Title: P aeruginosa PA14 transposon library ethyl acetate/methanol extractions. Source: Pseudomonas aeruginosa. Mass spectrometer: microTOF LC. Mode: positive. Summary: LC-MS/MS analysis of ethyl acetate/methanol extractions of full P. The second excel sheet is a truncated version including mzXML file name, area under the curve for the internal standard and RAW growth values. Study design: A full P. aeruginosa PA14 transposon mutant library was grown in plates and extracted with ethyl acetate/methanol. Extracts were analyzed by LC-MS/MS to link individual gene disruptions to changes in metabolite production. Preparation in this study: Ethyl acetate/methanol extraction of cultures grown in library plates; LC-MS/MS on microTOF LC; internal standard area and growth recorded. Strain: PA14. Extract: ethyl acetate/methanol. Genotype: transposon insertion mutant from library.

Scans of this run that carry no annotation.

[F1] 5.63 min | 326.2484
++++ (>60%): 326.2481
+++ (25-60%): 159.0680, 160.0670, 172.0800, 190.0333
++ (5-25%): 120.0475, 121.0482, 124.9929, 146.0353, 147.0282, 163.1461, 184.0739, 185.0798, 186.2161, 197.0783, 215.0875, 221.0802, 271.1177

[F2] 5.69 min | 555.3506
++++ (>60%): 357.1891, 409.2942, 553.3361, 555.3458
+++ (25-60%): 211.1282, 383.2019, 407.2737
++ (5-25%): 169.0515, 239.1599, 268.1780, 313.0997, 408.2910, 410.2970, 411.2094, 437.2064, 466.2453, 535.3329, 537.3558

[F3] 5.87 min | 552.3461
++++ (>60%): 357.1931, 409.2939
+++ (25-60%): 169.0444, 211.1313, 385.2262
++ (5-25%): 135.1196, 153.1315, 163.1383, 171.1501, 187.0525, 199.1718, 239.1686, 245.0300, 340.3399, 410.2944, 451.3224, 515.0673, 550.6169

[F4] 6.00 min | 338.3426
++++ (>60%): 224.1308
+++ (25-60%): 336.2532
++ (5-25%): 82.0744, 152.1051, 154.1163, 161.0854, 165.0902, 166.1566, 174.0621, 209.1129, 225.1307
+ (<5%): 195.0922, 335.2345

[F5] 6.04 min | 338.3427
++++ (>60%): 224.1296
+++ (25-60%): 336.2546
++ (5-25%): 150.0865, 154.0707, 194.0858, 195.0879, 196.0854, 225.1292
+ (<5%): 110.0950, 152.1166, 182.1252, 183.1158, 197.0958, 209.0941

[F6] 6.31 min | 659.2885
++++ (>60%): 659.2866
++ (5-25%): 163.1298, 168.1750, 286.1832, 301.0139, 323.1941, 335.1981, 361.1940, 381.2596, 392.1771, 638.3093, 648.9010

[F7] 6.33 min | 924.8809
++++ (>60%): 286.1792, 288.1942
+++ (25-60%): 169.0937, 593.2535
++ (5-25%): 202.1021, 244.0930, 262.0977, 285.2059, 289.1996, 332.1553, 355.2307, 358.2178, 425.1706, 426.2833, 537.8171, 623.3568, 710.4534, 922.0104

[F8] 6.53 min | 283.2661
++++ (>60%): 175.0622, 186.0546
+++ (25-60%): 146.0643, 170.1561, 174.0527, 184.0760, 188.0704, 200.1042, 201.0827, 202.0848, 205.1945
++ (5-25%): 69.0339, 105.0444, 157.0890, 173.0870, 187.0606, 197.9999, 198.0896

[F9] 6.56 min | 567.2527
++++ (>60%): 294.0600
++ (5-25%): 137.1314, 239.0157, 248.2279, 265.2493, 266.0614, 267.0294, 282.1530, 295.0567, 319.2974, 529.9697
+ (<5%): 97.1063, 109.1002, 111.0864, 153.1355, 247.2360, 293.0487, 301.1899

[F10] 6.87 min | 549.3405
++++ (>60%): 225.0735, 549.3392
+++ (25-60%): 207.0594, 437.2264, 489.3219
++ (5-25%): 84.0842, 163.0732, 167.0823, 179.0699, 197.0810, 243.0919, 298.3432, 299.1485, 321.1469, 363.1682, 377.1946, 490.3100, 546.3755

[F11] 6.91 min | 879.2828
++++ (>60%): 471.1026
+++ (25-60%): 473.1007
++ (5-25%): 116.0549, 172.1160, 173.1215, 472.1080, 474.1094
+ (<5%): 117.0609, 128.1479, 174.1209, 196.0684, 268.0320, 286.0366, 287.0433, 303.7307, 351.1750, 407.4468, 475.1025

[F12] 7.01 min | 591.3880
++++ (>60%): 591.3834
+++ (25-60%): 479.2535
++ (5-25%): 95.0018, 98.0576, 153.0497, 212.0725, 272.1379, 286.1743, 314.0927, 337.1508, 349.1230, 351.3896, 365.2890, 473.3460, 543.2617, 556.5045, 588.4058, 589.5118

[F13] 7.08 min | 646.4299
++++ (>60%): 646.4268
+++ (25-60%): 234.1528, 474.2707
++ (5-25%): 122.1027, 216.1374, 218.1540, 223.0947, 242.1212, 244.1362, 280.1490, 308.0332, 331.2079, 390.2364, 414.2553, 476.2042, 584.3768, 586.4028, 644.4191

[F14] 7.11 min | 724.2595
++++ (>60%): 683.2283
+++ (25-60%): 684.2361, 685.2247
++ (5-25%): 315.2081, 388.2378, 449.1167, 549.2307, 627.3096, 629.1628, 651.1922, 667.2024, 668.1950, 686.2415
+ (<5%): 297.1117, 359.0458, 415.1002, 435.1248, 627.1642

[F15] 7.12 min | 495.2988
++++ (>60%): 495.2938
++ (5-25%): 228.1068, 260.1688, 435.3243, 461.8083, 492.3218, 492.4774
+ (<5%): 103.1262, 301.1699, 451.2942, 493.4964

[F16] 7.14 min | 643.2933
++++ (>60%): 643.2897
++ (5-25%): 207.1350, 215.0714, 223.1299, 250.0699, 251.1193, 272.2739, 278.1425, 283.2651, 299.2471, 307.2053, 397.0774, 469.4007, 477.3244, 478.9919, 501.3867, 533.3224, 641.4487

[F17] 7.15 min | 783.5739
++++ (>60%): 391.2818, 413.2648
+++ (25-60%): 393.2966, 414.2663
++ (5-25%): 301.1409, 392.2824, 394.3015
+ (<5%): 189.0112, 279.1490, 302.1497, 409.2917, 415.2713, 431.2543, 445.9078

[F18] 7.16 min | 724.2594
++++ (>60%): 683.2326
+++ (25-60%): 684.2288, 685.2328
++ (5-25%): 333.0333, 349.0583, 399.0690, 417.1132, 493.1474, 513.0864, 667.1965, 669.1892, 686.2335
+ (<5%): 279.1134, 359.0336, 361.0398, 387.0941, 435.0953, 627.1636

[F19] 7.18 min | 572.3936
++++ (>60%): 572.3901
+++ (25-60%): 266.1406, 460.2652
++ (5-25%): 202.1240, 220.1338, 248.1291, 249.1308, 267.1383, 288.1202, 400.2484, 401.2475, 461.2766, 512.3724
+ (<5%): 119.0512, 175.1082, 221.1222, 231.1146, 513.3818

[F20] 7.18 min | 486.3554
++++ (>60%): 486.3545
+++ (25-60%): 374.2281
++ (5-25%): 262.1034, 375.2363
+ (<5%): 118.0934, 163.0732, 176.1112, 215.1653, 227.1361, 235.1598, 339.2723, 375.8195, 377.2014, 483.3682, 484.3857

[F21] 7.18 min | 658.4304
++++ (>60%): 292.1565, 658.4259
+++ (25-60%): 246.1528
++ (5-25%): 173.1255, 176.1366, 228.1342, 229.1249, 247.1570, 256.1387, 274.1447, 288.1930, 293.1593, 310.1667, 314.1533, 374.1567, 426.2578, 486.2885, 598.3998

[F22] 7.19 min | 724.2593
++++ (>60%): 683.2332
+++ (25-60%): 684.2348, 685.2292
++ (5-25%): 260.1638, 279.1141, 333.0263, 335.1467, 353.0281, 365.1913, 379.0482, 433.1230, 549.2072, 579.5201, 629.1713, 667.1957, 669.1983, 686.2303
+ (<5%): 668.2036

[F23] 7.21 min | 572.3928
++++ (>60%): 572.3934
+++ (25-60%): 202.1204, 248.1289, 266.1373, 400.2426
++ (5-25%): 175.1131, 220.1352, 249.1363, 286.1810, 304.0441, 317.1757, 348.1414, 401.2480, 460.2572, 461.2628, 512.3680, 513.3743, 570.4596

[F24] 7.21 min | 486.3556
++++ (>60%): 486.3517
+++ (25-60%): 374.2299
++ (5-25%): 262.1049, 375.2375
+ (<5%): 159.0769, 174.0447, 191.0512, 191.1455, 205.1584, 261.0644, 263.1076, 265.0549, 282.2720, 289.1782, 377.1858, 387.3452, 454.1293, 483.3610

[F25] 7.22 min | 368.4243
++++ (>60%): 368.4250
++ (5-25%): 82.0741, 150.1379
+ (<5%): 149.1321, 230.1236, 324.3184, 366.3246

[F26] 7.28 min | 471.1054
++++ (>60%): 469.3828
++ (5-25%): 172.1150
+ (<5%): 116.0515, 146.1037, 173.1204, 208.0755, 209.1392, 210.0620, 226.1564, 286.0425, 288.0620, 359.3543, 395.3257, 418.2715, 435.2438, 466.3251, 466.9723, 468.4444

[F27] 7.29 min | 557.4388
++++ (>60%): 557.4357
++ (5-25%): 137.1390, 151.1309, 163.1295, 277.0587, 284.1574, 292.9726, 297.1991, 301.2013, 302.1678, 314.3624, 329.2375, 333.3095, 427.2884, 453.3676, 515.1665, 554.3909, 555.4366

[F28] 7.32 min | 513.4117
++++ (>60%): 513.4123
++ (5-25%): 260.1600, 316.1982, 511.3959
+ (<5%): 116.0524, 137.1325, 146.0585, 172.1167, 191.0759, 199.1149, 203.1738, 271.2350, 312.2773, 329.2514, 426.3433, 469.3892, 473.0975, 510.3782

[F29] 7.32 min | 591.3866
++++ (>60%): 591.3898
+++ (25-60%): 213.0803
++ (5-25%): 121.0629, 165.0658, 168.0684, 177.0519, 195.0793, 214.0827, 221.1346, 249.1246, 285.1472, 375.2614, 506.3828, 531.3444, 533.3983, 534.3917, 551.4050, 589.4366

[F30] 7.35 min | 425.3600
++++ (>60%): 423.3246, 425.3607
+ (<5%): 105.0385, 123.1193, 135.1172, 146.9843, 237.1195, 297.0803, 314.2064, 365.2533, 394.2899, 407.2967, 408.2896, 408.3998, 412.3381

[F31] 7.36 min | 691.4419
++++ (>60%): 251.0922, 691.4438
+++ (25-60%): 205.0871, 233.0807, 269.1028
++ (5-25%): 177.0905, 187.0740, 206.0874, 215.0748, 223.1032, 261.1644, 325.1720, 347.1495, 519.2890, 631.4172, 632.4241, 688.4846, 689.5052

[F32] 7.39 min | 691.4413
++++ (>60%): 251.0913, 269.1038, 691.4407
+++ (25-60%): 688.4653
++ (5-25%): 133.1014, 177.0921, 187.0767, 205.0844, 233.0785, 260.1725, 308.1562, 347.1390, 519.2957, 571.3970, 628.4396, 631.4188, 632.4211, 689.4821

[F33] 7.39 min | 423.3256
++++ (>60%): 423.3250
++ (5-25%): 407.2881
+ (<5%): 97.0626, 143.0765, 149.0229, 163.1542, 215.1834, 256.2970, 335.2096, 376.3343, 392.2652, 404.4398, 408.2877, 409.3225, 420.3076, 420.3447, 421.2104, 421.3281

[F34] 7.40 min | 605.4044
++++ (>60%): 605.3996
+++ (25-60%): 225.0778
++ (5-25%): 151.0763, 161.0606, 179.0701, 207.0687, 226.0750, 281.1377, 381.1427, 493.2697, 494.2839, 545.3705, 546.3790, 602.4415, 603.4361
+ (<5%): 189.0575, 433.2527, 495.2537

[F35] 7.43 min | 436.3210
++++ (>60%): 436.3186
++ (5-25%): 372.2664, 380.2576, 408.2963, 434.3558
+ (<5%): 83.0821, 279.1544, 392.4184, 404.2492, 421.2962, 423.2948

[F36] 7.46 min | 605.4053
++++ (>60%): 605.4061
+++ (25-60%): 225.0781, 602.4384
++ (5-25%): 94.0666, 207.0691, 231.1999, 286.1857, 299.1504, 321.1375, 407.3457, 433.2682, 434.2746, 490.3237, 493.2722, 495.2724, 545.3972, 546.3892, 603.4413

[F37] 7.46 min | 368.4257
++++ (>60%): 368.4275
++ (5-25%): 95.0520, 130.1265, 182.1521, 200.1751, 219.2153, 279.1770, 284.2988, 285.3002

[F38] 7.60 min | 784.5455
++++ (>60%): 122.0983
++ (5-25%): 123.0968, 124.0892, 551.3258
+ (<5%): 108.1440, 119.1275, 311.1169, 316.1854, 384.1403, 395.8846, 481.3526, 496.2730, 518.3993, 607.4976, 608.3983, 663.4413, 686.4333, 781.5160

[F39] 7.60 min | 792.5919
++++ (>60%): 129.1015, 130.1625
++ (5-25%): 130.1037, 131.1089, 133.0694, 496.2337, 686.4333
+ (<5%): 131.1673

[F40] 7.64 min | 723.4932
++++ (>60%): 685.4381
++ (5-25%): 383.1488, 439.1968, 495.2580, 496.2696, 551.3272, 552.3389, 607.3859, 608.3941, 663.4450, 686.4302
+ (<5%): 307.1178, 376.7559, 440.2018, 497.2652, 553.3295, 609.4120, 664.4327

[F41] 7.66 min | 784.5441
++++ (>60%): 122.0996
++ (5-25%): 123.0959, 124.0899, 495.2660
+ (<5%): 118.0866, 120.0898, 129.1027, 159.0210, 289.8405, 368.0111, 439.1934, 551.3313, 552.3407, 607.3909, 663.4470, 664.4367

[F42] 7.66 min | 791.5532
++++ (>60%): 129.1026
+++ (25-60%): 130.1634
++ (5-25%): 124.0900, 300.9597, 551.3345
+ (<5%): 113.0913, 122.0958, 123.0909, 125.0931, 130.1035, 131.1604, 175.0641, 440.2206, 496.2764, 552.3325, 609.3860, 663.4512, 664.4424

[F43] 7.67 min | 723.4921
++++ (>60%): 685.4379
++ (5-25%): 439.2052, 495.2665, 496.2718, 551.3333, 607.3868, 608.3962, 663.4464, 686.4374
+ (<5%): 147.1233, 327.1031, 328.0722, 383.1481, 440.2076, 498.2818, 552.3262, 683.9492, 703.5036

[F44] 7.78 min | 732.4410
++++ (>60%): 732.4435
+++ (25-60%): 526.2744
++ (5-25%): 159.0698, 191.1476, 233.0933, 240.1428, 258.1558, 279.0873, 307.6991, 338.1126, 370.1223, 426.1767, 460.2669, 518.2239, 527.2742, 528.2802, 676.3766, 687.4339

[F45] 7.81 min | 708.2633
++++ (>60%): 667.2415
+++ (25-60%): 668.2452, 669.2376
++ (5-25%): 299.0288, 433.1202, 439.2126, 551.3307, 608.3821, 611.1672, 651.2099, 652.2110, 653.2062, 670.2303, 685.2394, 687.2365
+ (<5%): 333.0573, 495.2762, 671.2182

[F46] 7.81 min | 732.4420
++++ (>60%): 732.4435
+++ (25-60%): 526.2651
++ (5-25%): 167.0373, 184.0771, 205.0774, 213.1980, 240.1302, 258.1515, 279.0981, 297.1028, 307.1201, 391.2982, 426.1894, 527.2718, 528.2775, 676.3870, 677.3896, 687.4625

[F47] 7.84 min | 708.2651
++++ (>60%): 667.2355
+++ (25-60%): 668.2458, 669.2355
++ (5-25%): 255.1062, 289.1473, 317.0348, 333.0424, 335.0486, 383.0910, 385.0926, 439.2036, 461.0447, 495.2689, 607.3922, 608.3727, 651.1998, 670.2607, 671.2148

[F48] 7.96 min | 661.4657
++++ (>60%): 661.4611
++ (5-25%): 179.0724, 207.0682, 217.1904, 225.0733, 255.1569, 377.2027, 394.2775, 421.3046, 437.2134, 439.2056, 546.3578, 549.3411, 550.3467, 601.4537, 602.4449, 608.3947, 659.5145

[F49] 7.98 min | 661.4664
++++ (>60%): 661.4678
+++ (25-60%): 225.0785
++ (5-25%): 179.0736, 189.0584, 207.0652, 355.2154, 377.1931, 489.3196, 549.3477, 601.4474, 602.4435, 658.4963
+ (<5%): 161.0634, 197.0852, 226.0773, 546.3782, 550.3487, 551.3263

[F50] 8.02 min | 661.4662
++++ (>60%): 661.4689
+++ (25-60%): 225.0776, 601.4529
++ (5-25%): 152.0738, 161.0639, 179.0728, 189.0547, 197.0882, 226.0768, 471.1031, 489.3222, 490.3178, 549.3434, 550.3364, 551.3467, 602.4518, 658.5095, 659.5052

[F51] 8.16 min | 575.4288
++++ (>60%): 575.4293
++ (5-25%): 351.1742, 463.2986, 464.3071, 573.4457
+ (<5%): 109.1007, 129.1025, 163.1465, 174.0533, 328.2218, 352.1902, 461.4807, 465.3175, 537.3865, 555.2567, 572.2897, 572.5016, 573.2236

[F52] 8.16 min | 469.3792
++++ (>60%): 172.1180
+++ (25-60%): 116.0546
++ (5-25%): 172.0409, 173.1211, 187.1048, 209.1216, 219.1667, 242.1510, 286.0438, 287.1735, 310.8924, 376.3476, 467.3830

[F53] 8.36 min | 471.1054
++++ (>60%): 172.1162
++ (5-25%): 116.0553, 118.0520, 128.1557, 129.9805, 171.0562, 173.1189, 174.1232, 176.1031, 204.0922, 226.9541, 286.0347, 287.1773, 288.1910, 297.0361, 377.3878, 439.0981, 469.3685

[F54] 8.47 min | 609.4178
++++ (>60%): 609.4164
++ (5-25%): 109.1006, 147.0997, 236.0597, 247.1756, 259.1729, 354.2384, 385.8414, 479.2916, 481.2689, 511.3846, 566.4350, 567.4487, 570.3776, 570.4993, 606.2529, 607.4915
